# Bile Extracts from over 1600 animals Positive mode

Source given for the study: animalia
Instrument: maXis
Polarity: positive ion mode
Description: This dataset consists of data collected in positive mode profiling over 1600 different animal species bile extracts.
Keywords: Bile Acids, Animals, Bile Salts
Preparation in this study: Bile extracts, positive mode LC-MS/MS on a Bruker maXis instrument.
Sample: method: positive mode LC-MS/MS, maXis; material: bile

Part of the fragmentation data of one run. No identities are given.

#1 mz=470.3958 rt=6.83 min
m/z 470.3896,1000; 194.1174,120; 182.1194,106; 468.3888,58; 149.0340,49; 122.0602,48; 257.0827,47; 292.9111,45; 410.2435,44; 224.0058,43.

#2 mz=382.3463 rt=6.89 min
m/z 382.3466,1000; 215.1815,110; 147.1166,95; 109.1010,94; 367.3405,80; 247.2429,79; 149.1323,78; 149.1186,63; 161.1353,62; 159.1142,61; 163.1470,59; 135.1155,55; 173.1331,55; 203.1807,54; 107.0832,53; 121.0987,49; 136.1075,47; 175.1507,45.

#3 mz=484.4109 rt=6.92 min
m/z 484.4119,1000; 482.4015,119; 208.1302,94; 196.1297,63; 197.1343,43; 481.4318,30; 222.1495,29; 481.3597,29; 398.3420,22; 191.1620,20; 385.2825,20; 464.2850,20; 340.8103,17; 159.1247,17; 222.0272,17; 222.9982,16; 133.9724,16.

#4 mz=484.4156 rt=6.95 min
m/z 484.4122,1000; 482.3963,608; 481.3750,302; 208.1332,166; 136.1217,89; 206.1184,87; 254.1800,77; 197.1422,68; 164.1099,67; 196.0642,60; 439.2663,59; 205.0405,59; 239.0698,55; 201.1666,54.

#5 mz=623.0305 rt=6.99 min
m/z 540.0047,1000; 623.0300,944; 477.9903,503; 558.0164,336; 393.9684,328; 475.9933,230; 455.9858,217; 413.9789,177; 331.9534,147; 541.0121,146; 415.9728,125; 457.9810,99; 289.9422,95; 351.9609,83; 269.9343,64; 290.9242,61; 373.9622,56; 291.9191,56.

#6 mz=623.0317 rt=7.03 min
m/z 540.0045,1000; 623.0322,869; 477.9857,449; 558.0170,337; 455.9859,240; 475.9899,172; 393.9738,164; 413.9722,154; 415.9694,135; 541.0065,129; 331.9530,91; 457.9802,80; 351.9565,76; 353.9510,64; 414.9676,54; 373.9618,51; 289.9348,47; 559.0178,47.

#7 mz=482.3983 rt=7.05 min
m/z 482.3945,1000; 480.3846,199; 206.1172,68; 194.1119,59; 180.1003,39; 220.1369,36; 263.0548,22; 241.0816,22; 149.1014,21; 134.0968,21; 222.0570,20; 234.1481,19.

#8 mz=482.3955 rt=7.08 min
m/z 482.3965,1000; 480.3868,122; 206.1111,83; 194.1148,71; 319.0912,21; 155.0034,18; 337.0147,17; 197.1617,16; 312.8571,16; 194.9798,15; 325.1485,15; 130.0923,15; 462.3876,15; 242.1231,14; 479.3846,14; 233.0463,14.

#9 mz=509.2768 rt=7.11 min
m/z 509.2813,1000; 453.2181,193; 184.0770,87; 506.3771,79; 475.2622,61; 217.1107,55; 507.3882,53; 95.0892,49; 255.9945,48; 377.1717,48; 470.3142,45; 491.3592,45; 506.4331,44; 241.0481,44; 104.1095,42; 454.1791,41; 173.1324,41; 191.0133,40.

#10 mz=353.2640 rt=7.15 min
m/z 184.0739,1000; 264.2650,455; 124.9994,117; 353.2603,111; 265.2742,99; 264.2164,69; 185.0779,67; 98.9845,55; 336.2050,54; 195.1776,53; 266.2624,53; 119.0525,45; 349.2013,45.

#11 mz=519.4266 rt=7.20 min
m/z 519.4297,1000; 517.3755,52; 184.0762,48; 301.1533,48; 301.1193,38; 221.9190,37.

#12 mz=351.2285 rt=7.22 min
m/z 184.0729,1000; 264.2667,411; 265.2727,106; 256.2583,80; 123.1202,63; 227.0674,56; 190.9761,53; 132.9683,50; 184.0278,49.

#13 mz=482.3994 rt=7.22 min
m/z 482.3956,1000; 208.1333,268; 196.1319,231; 464.3965,92; 150.1221,90; 480.3747,87; 206.1104,70; 194.1099,68; 464.3551,47; 439.4165,44; 209.1380,39; 222.1453,37; 465.3911,36; 299.0625,36; 162.1131,34; 479.4132,33; 119.0853,30; 191.1205,30.

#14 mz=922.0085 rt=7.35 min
m/z 922.0052,1000; 301.1484,116; 725.5364,60; 200.9513,57; 565.9397,53; 325.2142,51; 725.5885,49; 565.9798,47; 469.2737,45; 226.9486,44.

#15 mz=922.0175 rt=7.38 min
m/z 922.0135,1000; 301.1351,191; 302.1428,115; 184.0580,66; 146.9856,65; 439.1664,59; 402.8954,52; 386.8684,51; 276.0057,51; 200.9524,49; 310.9349,49; 350.7635,49.

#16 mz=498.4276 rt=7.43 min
m/z 498.4266,1000; 210.1450,90; 222.1465,77; 452.4286,61; 452.3670,45; 496.4234,43; 184.0788,42; 453.4083,35; 137.1324,31; 164.1568,27; 203.1387,26; 496.3329,26; 247.2203,25; 496.2711,25; 196.1300,25; 244.1374,24.

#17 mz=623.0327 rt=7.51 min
m/z 540.0049,1000; 623.0298,927; 477.9902,387; 558.0162,378; 393.9706,235; 475.9924,227; 455.9827,173; 413.9702,169; 351.9491,148; 415.9668,132; 331.9556,130; 289.9440,110; 541.0048,103; 329.9586,75; 204.9725,69; 457.9824,65; 353.9533,65; 373.9679,65.

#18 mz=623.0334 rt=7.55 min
m/z 623.0369,1000; 540.0059,970; 477.9893,504; 558.0183,355; 455.9868,252; 475.9941,235; 393.9699,187; 415.9788,144; 289.9434,130; 413.9760,126; 331.9505,123; 540.9974,114; 351.9653,112; 291.9435,100; 457.9858,97; 329.9624,86; 395.9648,79; 353.9614,66.

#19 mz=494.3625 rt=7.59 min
m/z 476.3521,1000; 494.3576,720; 477.3558,354; 476.2672,117; 185.0841,73; 460.3225,55; 461.3222,53; 184.0661,50; 478.3651,43; 477.2473,32; 492.3627,26; 213.1185,24; 447.3548,22; 448.3576,20; 477.2045,19; 449.3394,19; 98.9820,18; 107.0792,16.

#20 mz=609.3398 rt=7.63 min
m/z 327.2250,1000; 609.3380,356; 328.2261,250; 283.2611,96; 607.3386,48; 283.2299,46; 123.1196,36; 129.0960,35; 470.3664,34; 368.2506,32; 184.0812,31; 189.1155,31; 309.1766,31; 284.2556,30; 311.2881,30.

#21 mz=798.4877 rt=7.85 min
m/z 184.0728,1000; 677.5095,402; 542.2521,301; 502.2484,282; 413.2810,255; 148.0011,226; 395.2595,208; 484.2285,151; 184.0284,99; 337.2521,89; 462.2719,87; 677.4479,85; 226.9320,84; 543.2296,70; 796.5323,70; 377.2458,68; 542.1848,65; 543.2693,65.

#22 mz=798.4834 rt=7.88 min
m/z 184.0729,1000; 798.4921,575; 677.5001,294; 148.0033,198; 543.2464,192; 542.2584,165; 502.2597,164; 542.2362,162; 413.2502,162; 484.2532,159; 395.2485,153; 337.2474,98; 226.9556,91; 413.2030,83; 146.9791,68; 520.2723,68; 796.5499,61; 462.2686,59.

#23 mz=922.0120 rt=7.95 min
m/z 922.0119,1000; 301.1388,137; 226.9500,84; 798.4574,83; 95.0704,76; 286.9747,75; 174.9519,72; 298.9239,66; 302.1332,66; 301.1112,64; 378.9020,64; 226.9286,62; 238.9337,61; 216.9334,58; 140.0670,57; 184.9557,57; 200.9377,55; 363.2564,55.

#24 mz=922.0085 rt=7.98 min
m/z 922.0139,1000; 226.9553,113; 394.8875,105; 200.9534,74; 918.5327,69; 216.9250,69; 336.9055,68; 146.9780,66; 799.4995,61; 229.0891,48; 723.4987,48; 320.8654,47; 327.9160,47; 234.8208,46; 200.0417,46; 504.7901,46; 158.8787,45.

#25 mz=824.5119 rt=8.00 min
m/z 824.5123,1000; 184.0743,547; 542.2524,471; 543.2658,141; 543.2361,115; 226.9501,99; 200.9530,93; 124.9770,66; 158.9648,65; 146.9809,64; 176.0577,64; 218.9012,60; 765.5886,57; 640.6107,56; 174.9498,55; 149.0171,52; 209.1344,51; 419.1895,50.

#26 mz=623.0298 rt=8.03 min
m/z 540.0090,1000; 623.0322,843; 558.0196,407; 477.9902,350; 475.9914,249; 393.9705,213; 413.9758,213; 415.9678,195; 455.9866,192; 331.9535,154; 351.9519,114; 289.9404,110; 478.9855,88; 329.9576,74; 125.9901,68; 457.9627,67; 457.9907,66; 333.9518,65.

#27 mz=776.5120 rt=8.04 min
m/z 184.0740,1000; 413.2657,625; 337.2544,588; 208.0625,484; 148.0023,327; 395.2538,311; 651.4894,264; 484.2481,218; 462.2638,214; 414.2649,198; 652.5058,139; 337.2053,93; 502.2787,93; 396.2745,90; 126.0228,89; 503.2633,81; 485.2415,78; 185.0740,76.

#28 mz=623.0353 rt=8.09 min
m/z 623.0291,1000; 540.0103,906; 477.9905,417; 558.0204,371; 393.9700,226; 413.9753,226; 331.9556,200; 455.9888,187; 415.9695,169; 475.9975,164; 541.0112,103; 478.9843,101; 351.9625,87; 373.9600,84; 393.9305,80; 411.9752,66; 291.9428,62; 287.9505,60.

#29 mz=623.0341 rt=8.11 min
m/z 540.0048,1000; 623.0338,841; 477.9876,468; 455.9900,367; 558.0194,334; 393.9640,283; 475.9917,233; 415.9671,214; 331.9512,181; 413.9819,173; 289.9467,131; 541.0062,105; 333.9510,100; 457.9883,95; 248.9744,91; 291.9385,89; 351.9636,80; 353.9525,78.

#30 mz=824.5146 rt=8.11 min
m/z 824.5023,1000; 184.0739,624; 542.2467,466; 543.2653,124; 226.9434,123; 216.9218,104; 544.2408,67; 542.1355,62; 226.9090,58; 397.3389,55; 822.6772,53; 218.9152,52; 146.9804,52; 158.9650,49; 380.3051,48; 542.0869,45; 204.1436,44; 185.0719,42.

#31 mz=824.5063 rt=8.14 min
m/z 824.5064,1000; 542.2543,519; 184.0728,281; 543.2483,184; 544.2448,130; 226.9543,115; 146.9730,110; 542.1772,105; 352.8791,78; 218.9294,73; 270.9843,48; 764.5727,48; 174.9478,46; 284.9802,46; 352.9185,43; 192.9887,42; 434.9008,42; 255.2033,41.

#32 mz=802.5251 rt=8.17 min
m/z 184.0736,1000; 413.2687,592; 677.5087,519; 148.0034,325; 395.2539,321; 484.2494,317; 678.5204,311; 502.2617,152; 414.2621,148; 485.2547,146; 503.2668,126; 799.4809,113; 520.2681,101; 396.2575,80; 200.9533,78; 542.2459,74; 200.9386,73; 798.4954,67.

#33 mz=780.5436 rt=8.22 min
m/z 208.0624,1000; 337.2496,809; 462.2645,589; 184.0718,432; 146.9819,304; 338.2513,214; 463.2788,148; 126.0241,130; 213.1638,124; 319.2392,109; 200.9461,95; 227.1509,80; 651.4974,78; 413.2697,75; 216.9214,74; 464.2633,74; 209.0644,73; 226.9435,73.

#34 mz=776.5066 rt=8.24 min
m/z 184.0697,1000; 208.0636,875; 337.2524,641; 462.2675,335; 413.2605,335; 395.2510,316; 148.0011,238; 651.4707,192; 652.4852,146; 185.0782,133; 502.2527,108; 124.9945,105; 484.2487,101; 774.5731,95; 414.2504,88; 126.0220,85; 200.9467,85; 484.2222,82.

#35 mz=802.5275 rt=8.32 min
m/z 184.0724,1000; 413.2644,795; 677.5178,538; 395.2534,391; 148.0047,386; 678.5004,317; 484.2500,272; 414.2675,272; 677.4623,232; 502.2564,184; 502.2083,114; 396.2567,104; 230.0444,91; 185.0742,89; 503.2352,84; 799.4777,83; 485.2503,79; 503.2743,73.

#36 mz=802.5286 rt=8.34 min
m/z 184.0734,1000; 413.2668,707; 677.5141,403; 395.2528,344; 148.0016,324; 484.2437,220; 414.2660,212; 678.5065,203; 502.2487,140; 396.2528,112; 503.2699,111; 520.2785,92; 200.9505,85; 485.2368,82; 799.4934,71; 394.8895,70; 216.9181,68; 520.2462,66.

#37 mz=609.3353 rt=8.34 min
m/z 609.3417,1000; 200.9530,543; 283.2512,214; 226.9470,103; 255.2330,99; 285.0098,80; 607.3048,75; 158.9531,70; 218.9299,60; 284.2719,53; 241.0537,51; 204.9793,51.

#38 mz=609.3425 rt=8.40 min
m/z 609.3396,1000; 200.9490,439; 283.2666,160; 283.2486,136; 607.2307,81; 284.2351,66; 435.2942,57; 607.3177,47; 226.9570,46; 283.2132,43; 554.2972,41; 258.9022,40.

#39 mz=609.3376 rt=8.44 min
m/z 609.3445,1000; 200.9534,373; 283.2567,186; 336.9212,51; 350.3811,46; 258.9146,41.

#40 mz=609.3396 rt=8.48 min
m/z 609.3309,1000; 200.9509,637; 283.2629,177; 226.9503,122; 607.3215,96; 284.2578,93; 336.9235,66; 355.1104,61; 158.9690,60; 140.0655,59; 120.9843,57; 216.9191,54; 472.3410,51; 295.2419,50; 607.2947,49.

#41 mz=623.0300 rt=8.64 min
m/z 540.0015,1000; 623.0380,854; 558.0194,344; 477.9884,337; 475.9955,251; 393.9659,231; 415.9757,165; 413.9736,150; 455.9796,140; 541.0100,119; 331.9487,114; 540.9818,111; 226.9570,109; 158.9636,108; 478.9677,104; 352.9397,94; 539.8820,89; 351.9585,87.

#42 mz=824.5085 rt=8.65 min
m/z 824.5157,1000; 542.2504,399; 184.0719,292; 226.9536,204; 158.9650,158; 543.2559,114; 200.9476,106; 216.9257,89; 543.2014,78; 234.9078,68; 490.3695,66; 159.9772,63; 765.5313,63; 362.9339,61; 410.7869,61; 765.6030,61; 216.9095,60; 306.9425,56.

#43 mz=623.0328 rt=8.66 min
m/z 540.0052,1000; 623.0334,957; 477.9859,396; 413.9748,324; 393.9703,247; 558.0134,227; 455.9843,184; 415.9730,182; 475.9887,177; 331.9505,165; 226.9524,116; 216.9221,115; 411.9711,111; 541.0155,105; 373.9639,100; 247.9312,97; 290.9264,97; 395.9748,81.

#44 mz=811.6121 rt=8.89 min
m/z 184.0718,1000; 146.9825,416; 216.9193,254; 226.9528,156; 627.5307,150; 605.5317,143; 751.5164,121; 218.9197,107; 200.9494,102; 206.8961,98; 404.9125,90; 208.8936,81; 809.5267,77; 752.5502,73; 412.8584,68; 284.9061,64; 626.5122,62; 750.5967,61.

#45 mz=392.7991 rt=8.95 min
m/z 268.1820,1000; 269.1827,136; 270.1913,89; 268.1021,70; 125.1306,62; 253.1408,62; 391.2036,60; 215.1294,58; 199.1049,58; 267.1643,54; 109.1043,48; 158.9676,47; 241.1397,47; 195.1146,47; 241.1614,41; 185.1148,40; 135.1207,38; 183.1148,38.

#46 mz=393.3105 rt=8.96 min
m/z 268.1807,1000; 393.3143,347; 269.1855,261; 224.1558,132; 253.1568,120; 157.0993,115; 184.1168,100; 155.0786,97; 267.1672,91; 121.0976,64; 391.2232,60; 181.1030,60; 211.1450,58; 215.1457,56; 183.1151,50; 254.1541,49; 209.1281,49; 215.1251,43.

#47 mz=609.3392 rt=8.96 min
m/z 609.3393,1000; 200.9495,792; 283.2570,279; 216.9219,126; 607.3253,124; 264.2705,112; 206.9012,111; 134.9986,93; 208.8927,90; 134.0791,85; 255.2244,78; 213.1293,71; 218.9198,71; 268.9287,68; 311.3039,66; 606.3971,65; 158.9649,62; 265.2809,61.

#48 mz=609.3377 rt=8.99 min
m/z 609.3410,1000; 200.9495,532; 283.2612,283; 216.9256,109; 607.3289,68; 206.8951,67; 218.9226,63; 336.9026,62; 226.9359,60; 218.9065,53; 196.8672,52; 270.9780,51; 336.9280,50; 301.1221,49; 592.4943,42; 255.2185,39.

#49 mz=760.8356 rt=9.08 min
m/z 184.0714,1000; 226.9496,468; 216.9246,304; 158.9650,97; 294.9369,65; 362.9219,62; 206.8928,52; 352.8988,51; 148.0060,47; 185.0808,46; 120.9865,44; 353.8929,42; 176.0188,38; 200.9549,38; 486.2671,36; 218.8740,35; 218.9154,34; 264.8707,34.

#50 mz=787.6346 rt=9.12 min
m/z 405.3090,1000; 423.3195,456; 184.0711,341; 406.3133,280; 424.3241,127; 407.3099,64; 446.3383,41; 216.9201,38; 200.9531,29; 226.9532,28; 185.0780,28; 206.8936,26; 425.3300,24; 447.3441,17; 584.5046,16; 158.9568,13; 310.8639,12; 270.9758,12.

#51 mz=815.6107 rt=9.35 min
m/z 815.6191,1000; 216.9227,161; 226.9511,157; 184.0710,128; 218.9207,70; 336.9282,49; 410.8548,46; 355.0604,40; 200.9408,35; 284.9107,35; 342.8632,35; 208.8851,29; 158.9619,29; 430.8889,27; 254.8168,27; 360.0021,25; 390.7914,25; 274.8538,24.

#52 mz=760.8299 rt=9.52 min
m/z 226.9495,1000; 216.9203,524; 158.9651,286; 352.9049,220; 184.0722,202; 218.9182,176; 420.8765,86; 200.9516,77; 430.9102,73; 362.9011,61; 556.8755,61; 284.9069,59; 176.0625,55; 208.8924,53; 281.8398,50; 254.8263,49; 352.8105,48; 256.9616,45.

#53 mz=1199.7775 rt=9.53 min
m/z 1199.7737,1000; 1197.7666,63; 569.3947,29; 1197.6724,27; 226.9451,26; 596.8766,26; 216.9170,25; 410.8757,25; 294.9468,24; 219.1780,24; 352.9134,23; 619.2821,22; 1095.7156,22; 860.6769,21.

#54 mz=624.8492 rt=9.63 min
m/z 622.0311,1000; 623.0342,197; 226.9533,196; 216.9202,189; 540.0024,186; 158.9638,105; 218.9133,86; 393.9691,58; 557.9982,55; 477.9910,51; 413.9899,41; 416.9533,40; 415.9566,37; 622.9534,35; 475.9792,31; 331.9424,30; 559.0272,28; 477.9457,26.

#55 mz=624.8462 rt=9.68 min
m/z 622.0299,1000; 226.9486,300; 216.9221,287; 623.0298,193; 540.0030,190; 158.9621,168; 218.9197,109; 558.0142,82; 200.9524,69; 477.9850,62; 415.9654,50; 176.0611,35; 475.9825,35; 622.9493,33; 208.8933,30; 352.9091,30; 135.0090,30; 351.9727,29.

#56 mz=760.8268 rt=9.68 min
m/z 226.9486,1000; 216.9204,381; 158.9651,143; 352.8937,109; 294.9362,86; 227.9492,64; 430.9131,62; 362.9252,61; 420.8921,53; 218.9172,50; 135.0078,49; 176.0642,38; 206.8927,34; 307.2260,32; 354.9034,32; 270.9767,31; 189.0993,28; 176.9704,27.

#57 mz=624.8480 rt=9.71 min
m/z 622.0280,1000; 226.9501,501; 216.9216,487; 623.0345,299; 158.9630,171; 540.0118,151; 558.0050,118; 218.9171,96; 477.9850,63; 200.9545,60; 218.8903,58; 331.9500,56; 541.0153,54; 475.9837,51; 455.9890,46; 245.9303,44; 148.9239,42; 274.9413,41.

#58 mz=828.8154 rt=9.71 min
m/z 226.9509,1000; 216.9220,622; 352.9038,251; 158.9660,245; 420.8839,233; 218.9206,118; 354.8968,99; 176.0595,98; 135.0004,81; 294.9365,79; 362.9109,78; 200.9570,76; 430.9243,59; 422.8855,57; 490.0083,53; 148.9383,51; 553.4068,47; 355.9842,45.

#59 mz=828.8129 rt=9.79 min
m/z 226.9515,1000; 216.9231,850; 158.9635,393; 352.9008,286; 362.9317,240; 218.9109,162; 420.8824,147; 420.8600,117; 560.5312,109; 430.9108,99; 553.4291,97; 294.9229,92; 422.8769,92; 284.9086,87; 354.8864,75; 336.9341,70; 267.0964,68; 226.8967,64.

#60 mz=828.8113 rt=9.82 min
m/z 226.9508,1000; 216.9223,615; 352.8943,298; 294.9434,196; 420.8804,135; 158.9687,132; 218.9191,116; 200.9538,104; 422.8928,90; 362.9254,85; 354.8890,78; 294.9188,71; 559.4977,67; 430.8321,56; 430.9138,56; 270.9697,54; 302.9537,49; 284.8631,46.

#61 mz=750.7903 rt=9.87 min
m/z 685.4348,1000; 226.9497,868; 216.9216,706; 686.4448,298; 218.9200,276; 158.9608,249; 686.3576,118; 352.8902,105; 685.2879,105; 206.8996,99; 354.8864,95; 227.9552,93; 685.3421,92; 284.8976,90; 342.8540,73; 410.8478,72; 241.0201,70; 270.9764,69.

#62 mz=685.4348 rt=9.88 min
m/z 685.4350,1000.

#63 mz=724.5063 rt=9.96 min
m/z 685.4316,1000; 588.5291,426; 686.4362,292; 589.5298,184; 685.2958,58; 590.5428,55; 226.9487,44; 687.4392,42; 685.2502,36; 588.4194,26; 200.9551,19; 685.2069,16; 135.0047,16; 590.5038,16; 703.4272,15; 216.9258,15; 704.4432,15; 218.9121,12.

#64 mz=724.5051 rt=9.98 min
m/z 685.4329,1000; 686.4323,353; 588.5305,237; 686.3737,103; 226.9473,79; 589.5488,75; 590.5471,42; 685.2543,37; 158.9660,35; 216.9247,32; 687.4278,30; 686.3062,29; 135.0072,28; 255.9399,21; 326.9119,19; 703.4283,19; 218.9232,19; 685.2085,18.

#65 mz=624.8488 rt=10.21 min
m/z 622.0292,1000; 226.9495,770; 216.9208,695; 158.9639,428; 623.0389,185; 539.9951,142; 218.9191,135; 393.9663,115; 228.9571,73; 539.9505,70; 477.9742,62; 621.8604,59; 311.9535,53; 200.9437,52; 217.0739,48; 284.9142,47; 475.9828,44; 227.9354,42.

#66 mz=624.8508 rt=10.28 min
m/z 622.0267,1000; 226.9503,808; 158.9636,544; 216.9207,523; 218.9158,251; 623.0242,192; 621.9514,161; 540.0082,149; 475.9822,96; 621.8797,78; 243.9276,70; 622.9116,65; 291.9408,62; 558.0292,57; 248.9779,55; 455.9837,55; 294.9435,53; 244.9279,53.

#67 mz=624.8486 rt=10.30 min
m/z 622.0243,1000; 226.9514,931; 216.9237,626; 158.9636,502; 218.9156,215; 623.0314,197; 540.0111,148; 477.9981,116; 393.9520,92; 539.9415,82; 475.9946,60; 541.0049,60; 217.0824,56; 621.8833,56; 415.9713,53; 227.9625,48; 287.9513,47; 125.9910,46.

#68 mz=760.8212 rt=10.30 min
m/z 226.9503,1000; 216.9231,474; 158.9635,212; 420.8875,172; 352.8965,143; 218.9196,133; 270.9743,78; 294.9393,65; 284.9170,62; 135.0036,56; 200.9518,53; 284.9746,43; 362.9237,39; 430.8972,36; 184.0694,33; 412.8735,30; 217.9219,29; 488.8714,29.

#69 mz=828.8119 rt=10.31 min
m/z 226.9491,1000; 216.9238,404; 362.9295,185; 158.9630,167; 218.9194,158; 352.8982,114; 420.8820,90; 422.8839,83; 200.9518,83; 284.9048,65; 270.9717,60; 488.8681,58; 294.9267,56; 227.9526,52; 354.8543,43; 354.8957,39; 162.0504,37; 176.0632,36.

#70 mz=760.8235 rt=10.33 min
m/z 226.9491,1000; 216.9218,508; 158.9653,142; 352.9018,135; 218.9154,112; 362.9176,105; 352.8604,82; 294.9387,77; 227.9602,69; 200.9454,61; 354.8978,53; 218.8869,49; 430.9020,40; 184.0725,40; 420.8833,40; 284.9636,39; 488.8826,38; 268.9577,34.

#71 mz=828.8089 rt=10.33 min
m/z 226.9513,1000; 216.9193,542; 352.8942,222; 158.9650,181; 420.8797,175; 218.9179,129; 354.9018,103; 362.9267,101; 352.8497,75; 430.9096,70; 216.8646,61; 204.0585,58; 216.8856,55; 294.9442,55; 284.9109,49; 422.8859,44; 556.8323,41; 488.8687,40.

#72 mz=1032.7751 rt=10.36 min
m/z 226.9523,1000; 420.8803,359; 352.8992,185; 270.9722,176; 158.9608,161; 362.9208,148; 216.9280,146; 430.9075,118; 488.8733,115; 556.8602,109; 354.8972,108; 218.9176,103; 294.9439,97; 420.8330,90; 352.8417,76; 422.8666,76; 498.9114,73; 556.8156,71.

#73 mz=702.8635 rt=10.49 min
m/z 226.9506,1000; 158.9656,271; 362.9201,113; 294.9403,56; 430.9113,51; 176.0648,43; 227.9572,43; 226.8868,40; 216.9187,36; 134.9975,17; 437.2061,16; 228.9515,15; 313.1136,15; 158.9221,14; 156.9869,14; 200.9452,13; 437.2633,13; 268.2993,11.

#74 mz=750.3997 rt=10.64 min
m/z 709.3787,1000; 711.3817,600; 710.3834,541; 712.3821,178; 226.9535,108; 216.9210,91; 270.9755,44; 694.3353,36; 750.3940,34; 711.2234,32; 158.9625,29; 713.3689,26; 709.1427,25; 711.1817,25; 693.3508,24; 272.0399,23; 710.2076,23; 134.9944,20.
